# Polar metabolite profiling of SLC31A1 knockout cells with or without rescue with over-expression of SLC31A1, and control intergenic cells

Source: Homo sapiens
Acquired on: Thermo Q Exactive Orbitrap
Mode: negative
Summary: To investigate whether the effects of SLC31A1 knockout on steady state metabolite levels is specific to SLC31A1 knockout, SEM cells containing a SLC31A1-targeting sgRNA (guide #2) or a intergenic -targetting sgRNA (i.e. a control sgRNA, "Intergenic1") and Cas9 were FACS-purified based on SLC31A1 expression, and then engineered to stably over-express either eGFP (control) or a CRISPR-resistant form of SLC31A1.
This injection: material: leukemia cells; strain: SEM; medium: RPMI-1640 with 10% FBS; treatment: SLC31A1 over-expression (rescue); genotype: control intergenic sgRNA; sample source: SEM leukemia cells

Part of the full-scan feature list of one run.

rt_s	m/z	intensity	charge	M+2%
509	157.012	6.5e5	-	-
509	100.004	6.4e5	-	-
509	324.062	2.8e5	-	-
509	76.763	2.6e5	-	-
510	664.118	5.5e5	-	-
510	279.069	1.9e6	-	-
510	199.805	1.7e6	-	-
510	304.048	1.4e6	-	-
510	293.049	1.1e6	-	-
510	258.985	1.0e6	-	-
510	343.034	9.6e5	-	-
510	329.073	8.2e5	-	-
510	222.765	6.5e5	-	-
510	351.055	6.0e5	-	-
510	185.969	5.8e5	-	-
510	369.014	5.0e5	-	-
510	303.052	4.8e5	-	-
510	366.986	4.5e5	-	-
510	178.815	4.1e5	-	-
510	276.017	3.4e5	-	-
510	191.037	3.2e5	-	-
510	382.982	2.8e5	-	-
510	481.082	2.7e5	-	-
510	385.026	2.7e5	-	-
510	321.986	2.6e5	-	-
510	279.082	2.6e5	-	-
512	135.034	3.1e6	-	-
512	313.023	3.1e6	-	-
512	197.808	2.4e6	-	-
512	341.018	2.3e6	-	-
512	195.811	1.8e6	-	-
512	323.060	4.7e5	-	-
512	391.001	4.3e5	-	-
512	295.012	4.3e5	-	-
512	135.012	4.0e5	-	-
512	291.034	3.4e5	-	-
512	547.961	3.3e5	-	-
512	418.996	3.1e5	-	-
512	479.064	2.9e5	-	-
513	279.068	2.7e6	-	-
513	244.027	1.2e6	-	-
513	279.040	2.2e6	-	-
513	192.988	1.4e6	-	-
513	278.928	6.0e5	-	-
513	322.002	5.2e5	-	-
513	453.087	3.8e5	-	-
515	271.067	1.5e6	-	-
515	299.062	1.2e6	-	-
515	423.076	9.8e5	-	-
515	349.039	9.3e5	-	-
515	135.072	8.6e5	-	-
515	127.004	5.9e5	-	-
515	422.080	5.4e5	-	-
515	289.029	4.6e5	-	-
515	243.030	3.4e5	-	-
516	248.046	2.3e6	-	-
516	247.027	9.9e5	-	-
517	233.047	3.4e6	-	-
517	203.037	2.4e6	-	-
517	327.057	2.4e6	-	-
517	135.026	2.2e6	-	-
517	262.062	1.8e6	1	46
517	163.032	1.3e6	-	-
517	101.005	9.7e5	-	-
517	291.053	9.7e5	-	-
517	232.051	8.2e5	-	-
517	451.071	8.0e5	-	-
517	357.030	6.9e5	-	-
517	246.057	6.8e5	-	-
517	160.030	5.4e5	-	-
517	318.986	5.2e5	-	-
517	272.022	5.0e5	-	-
517	230.979	4.6e5	-	-
517	450.074	4.6e5	-	-
517	293.069	4.3e5	-	-
517	245.038	4.2e5	-	-
517	246.030	3.7e5	-	-
517	363.074	2.7e5	-	-
518	322.047	6.0e5	-	-
518	383.027	3.0e6	1	11
518	169.025	1.7e6	-	-
518	325.058	1.2e6	-	-
518	413.037	8.7e5	-	-
518	213.052	8.7e5	-	-
518	261.042	7.8e5	-	-
518	262.038	7.5e5	-	-
518	365.054	7.2e5	-	-
518	394.008	5.9e5	-	-
518	412.041	4.8e5	-	-
518	242.067	3.9e5	-	-
518	307.189	2.7e5	-	-
518	334.992	2.6e5	-	-
519	323.043	2.3e6	-	-
519	294.052	8.2e5	-	-
519	298.886	5.7e5	-	-
519	293.032	5.7e5	-	-
519	364.070	5.1e5	-	-
519	373.070	3.5e5	-	-
520	134.018	3.2e6	-	-
520	411.022	2.3e6	-	-
520	268.018	2.0e6	-	-
520	161.026	2.0e6	-	-
520	202.055	1.8e6	-	-
520	380.986	1.6e6	-	-
520	410.025	1.5e6	-	-
520	546.959	1.4e6	-	-
520	275.022	1.3e6	-	-
520	382.031	1.3e6	-	-
520	235.046	1.3e6	-	-
520	381.011	1.0e6	-	-
520	625.949	1.0e6	-	-
520	199.036	8.9e5	-	-
520	333.063	8.1e5	-	-
520	361.058	8.1e5	-	-
520	262.056	7.8e5	-	-
520	268.801	7.8e5	-	-
520	277.944	7.5e5	-	-
520	278.024	7.2e5	-	-
520	283.011	7.1e5	-	-
520	353.090	7.0e5	-	-
520	324.880	6.6e5	-	-
520	267.998	6.3e5	-	-
520	220.983	6.2e5	-	-
520	135.019	6.1e5	-	-
520	360.988	6.1e5	-	-
520	351.038	5.7e5	-	-
520	325.095	5.6e5	-	-
520	277.057	5.4e5	-	-
520	262.074	5.3e5	-	-
520	461.004	5.2e5	-	-
520	427.053	5.0e5	-	-
520	441.033	4.7e5	-	-
520	342.978	4.6e5	-	-
520	333.045	4.5e5	-	-
520	352.025	4.3e5	-	-
520	296.885	4.2e5	-	-
520	259.057	4.2e5	-	-
520	420.955	4.1e5	-	-
520	271.011	4.0e5	-	-
520	353.054	4.0e5	-	-
520	506.981	3.9e5	-	-
520	336.074	3.7e5	-	-
520	447.062	3.4e5	-	-
520	248.054	3.3e5	-	-
520	320.093	3.1e5	-	-
520	289.037	3.0e5	-	-
520	395.008	2.6e5	-	-
521	351.074	3.5e6	1	-
521	362.054	2.8e6	1	10
521	315.985	1.5e6	-	-
521	229.035	1.0e6	-	-
521	322.083	9.6e5	-	-
521	350.078	9.0e5	-	-
521	438.966	5.3e5	-	-
521	488.999	4.6e5	-	-
521	322.014	4.6e5	-	-
521	361.990	4.0e5	-	-
521	333.027	3.4e6	-	-
521	101.024	2.7e6	-	-
521	179.056	2.1e6	-	-
521	200.020	1.8e6	-	-
521	171.041	1.5e6	-	-
521	192.051	1.4e6	-	-
521	394.987	1.1e6	-	-
521	346.992	1.0e6	-	-
521	188.025	9.0e5	-	-
521	561.970	8.6e5	1	-
521	326.881	8.4e5	-	-
521	216.051	8.3e5	-	-
521	403.093	7.3e5	-	-
521	332.031	7.1e5	-	-
521	217.036	6.9e5	-	-
521	395.000	6.0e5	-	-
521	363.997	6.0e5	-	-
521	183.041	5.7e5	-	-
521	126.020	5.5e5	-	-
521	270.798	5.5e5	-	-
521	220.993	5.5e5	-	-
521	320.882	5.4e5	-	-
521	388.983	4.9e5	-	-
521	322.881	4.7e5	-	-
521	229.959	4.6e5	-	-
521	321.063	4.6e5	-	-
521	440.964	4.4e5	-	-
521	306.065	4.2e5	-	-
521	276.016	3.9e5	-	-
521	323.882	3.9e5	-	-
521	294.885	3.8e5	-	-
521	439.016	3.7e5	-	-
521	345.995	3.7e5	-	-
521	455.048	3.6e5	-	-
521	290.033	3.5e5	-	-
521	282.014	3.5e5	-	-
521	245.015	3.4e5	-	-
521	245.971	3.3e5	-	-
521	181.026	3.2e5	-	-
521	238.985	3.0e5	-	-
521	299.966	3.0e5	-	-
521	465.964	3.0e5	-	-
521	228.051	2.9e5	-	-
521	358.126	2.8e5	-	-
521	387.987	2.7e5	-	-
522	240.003	7.7e5	-	-
522	466.961	4.7e5	-	-
522	398.956	3.0e5	-	-
523	290.088	3.2e6	1	-
523	189.021	2.8e6	-	-
523	294.010	2.6e6	1	-
523	314.965	2.5e6	-	-
523	128.892	2.5e6	-	-
523	217.083	2.0e6	-	-
523	235.992	1.9e6	-	-
523	283.959	1.9e6	1	74
523	193.035	1.8e6	-	-
523	343.980	1.7e6	-	-
523	326.065	1.5e6	1	32
523	156.030	1.5e6	-	-
523	185.987	1.4e6	-	-
523	283.987	1.3e6	-	-
523	187.036	1.1e6	-	-
523	189.052	9.3e5	-	-
523	261.073	8.8e5	-	-
523	100.040	8.7e5	-	-
523	199.954	8.6e5	-	-
523	192.040	8.5e5	-	-
523	159.011	7.7e5	-	-
523	196.029	7.5e5	-	-
523	311.006	7.1e5	-	-
523	422.954	6.6e5	-	-
523	194.906	6.5e5	-	-
523	102.020	6.5e5	-	-
523	144.030	6.5e5	-	-
523	313.969	6.0e5	-	-
523	282.033	5.8e5	-	-
523	247.994	5.8e5	-	-
523	226.013	5.1e5	-	-
523	140.047	5.1e5	-	-
523	219.051	5.0e5	-	-
523	287.953	3.9e5	-	-
523	286.003	3.8e5	-	-
523	231.972	3.7e5	-	-
523	269.003	3.7e5	-	-
523	216.032	3.7e5	-	-
523	268.002	3.6e5	-	-
523	259.046	3.4e5	-	-
523	378.086	3.4e5	-	-
523	325.882	3.2e5	-	-
523	169.098	3.2e5	-	-
523	249.991	2.8e5	-	-
524	330.919	2.6e6	1	44
524	335.017	1.7e6	-	-
524	253.056	1.6e6	1	-
524	321.047	1.3e6	-	-
524	329.923	6.8e5	-	-
524	320.007	3.7e5	-	-
525	87.009	3.6e6	-	-
525	130.889	3.0e6	1	42
525	252.942	2.3e6	-	-
525	258.921	1.9e6	-	-
525	283.030	1.8e6	-	-
525	138.002	1.5e6	-	-
525	154.947	1.2e6	-	-
525	173.009	1.1e6	-	-
525	351.012	1.0e6	1	-
525	235.057	9.7e5	-	-
525	371.987	9.3e5	-	-
525	236.078	8.8e5	-	-
525	318.010	8.4e5	-	-
525	293.013	7.9e5	-	-
525	219.062	7.0e5	-	-
525	257.925	7.0e5	-	-
525	173.057	6.9e5	-	-
525	253.942	6.6e5	-	-
525	166.018	5.5e5	-	-
525	215.020	5.3e5	-	-
525	120.977	5.1e5	-	-
525	303.036	4.9e5	-	-
525	232.046	4.7e5	-	-
525	285.009	4.7e5	-	-
525	112.999	4.6e5	-	-
525	180.991	4.0e5	-	-
525	287.935	3.0e5	-	-
525	285.046	2.9e5	-	-
525	266.014	2.9e5	-	-
525	280.995	2.9e5	-	-
525	244.046	2.7e5	-	-
525	315.905	2.7e5	-	-
525	142.973	2.6e5	-	-
526	312.908	3.4e6	1	43
526	319.007	2.6e6	-	-
526	276.932	1.2e6	-	-
526	201.041	6.4e5	-	-
526	292.892	5.3e5	-	-
526	159.030	4.2e5	-	-
526	259.921	3.7e5	-	-
526	335.902	3.4e5	-	-
526	336.020	3.2e5	-	-
526	380.906	3.0e5	-	-
526	396.865	2.6e5	-	-
526	222.992	2.6e5	-	-
527	236.928	4.5e5	-	-
528	197.958	1.7e6	-	-
528	336.899	1.5e6	1	18
528	361.008	1.4e6	-	-
528	234.931	1.3e6	-	-
528	204.051	1.3e6	-	-
528	72.943	9.3e5	-	-
528	206.067	9.2e5	-	-
528	270.899	8.8e5	-	-
528	310.902	8.7e5	-	-
528	254.939	8.7e5	-	-
528	118.015	6.0e5	-	-
528	198.017	6.0e5	-	-
528	202.036	5.6e5	-	-
528	251.945	5.4e5	-	-
528	428.965	4.7e5	-	-
528	346.879	4.6e5	-	-
528	243.062	4.4e5	-	-
528	178.036	4.1e5	-	-
528	302.928	4.0e5	-	-
528	235.931	4.0e5	-	-
528	200.951	3.9e5	-	-
528	245.030	3.7e5	-	-
528	360.011	3.7e5	-	-
528	226.039	3.4e5	-	-
528	389.987	2.6e5	-	-
529	89.024	3.6e6	-	-
529	209.934	2.6e6	-	-
529	268.901	1.8e6	-	-
529	143.010	1.6e6	-	-
529	134.046	1.6e6	-	-
529	287.912	1.4e6	-	-
529	372.971	1.3e6	1	-
529	364.889	1.2e6	-	-
529	233.924	1.1e6	-	-
529	311.912	8.8e5	-	-
529	416.947	8.2e5	-	-
529	212.928	7.2e5	-	-
529	321.003	7.2e5	-	-
529	174.041	7.2e5	-	-
529	304.068	7.1e5	-	-
529	348.877	6.9e5	-	-
529	187.072	6.8e5	-	-
529	218.067	6.6e5	-	-
529	366.886	5.7e5	-	-
529	99.020	5.4e5	-	-
529	99.926	5.3e5	-	-
529	160.061	5.0e5	-	-
529	351.877	4.8e5	-	-
529	170.046	4.8e5	-	-
529	350.875	4.5e5	-	-
529	193.024	4.5e5	-	-
529	86.025	3.9e5	-	-
529	371.975	3.7e5	-	-
529	250.007	3.7e5	-	-
529	83.014	3.6e5	-	-
529	276.017	3.6e5	-	-
529	233.934	3.4e5	-	-
529	370.869	3.3e5	-	-
529	251.041	3.3e5	-	-
529	412.073	3.2e5	-	-
529	152.996	3.2e5	-	-
529	319.068	2.6e5	-	-
529	430.962	2.6e5	-	-
530	288.909	3.5e6	-	-
530	307.989	2.4e6	-	-
530	308.981	1.6e6	-	-
530	251.004	1.6e6	-	-
530	276.987	1.1e6	-	-
530	362.042	9.2e5	-	-
530	586.993	7.7e5	1	-
530	234.922	6.5e5	-	-
530	259.985	6.4e5	-	-
530	289.909	4.4e5	-	-
530	390.049	4.4e5	-	-
530	291.084	3.3e5	-	-
531	166.835	2.2e6	-	-
531	220.046	1.4e6	-	-
531	168.832	1.2e6	-	-
531	146.046	1.1e6	-	-
531	211.931	9.5e5	-	-
531	111.009	8.8e5	-	-
531	390.982	6.7e5	-	-
531	293.997	6.4e5	-	-
531	354.877	6.2e5	-	-
531	103.999	5.5e5	-	-
531	310.971	4.2e5	-	-
531	203.020	4.0e5	-	-
531	175.036	4.0e5	-	-
531	352.875	3.6e5	-	-
531	450.949	3.6e5	-	-
532	331.051	8.4e5	-	-
532	166.028	3.4e6	-	-
532	234.062	2.7e6	-	-
532	391.033	2.3e6	1	-
532	439.149	1.9e6	1	-
532	162.041	1.8e6	-	-
532	294.993	1.7e6	-	-
532	130.062	1.7e6	-	-
532	237.062	1.2e6	-	-
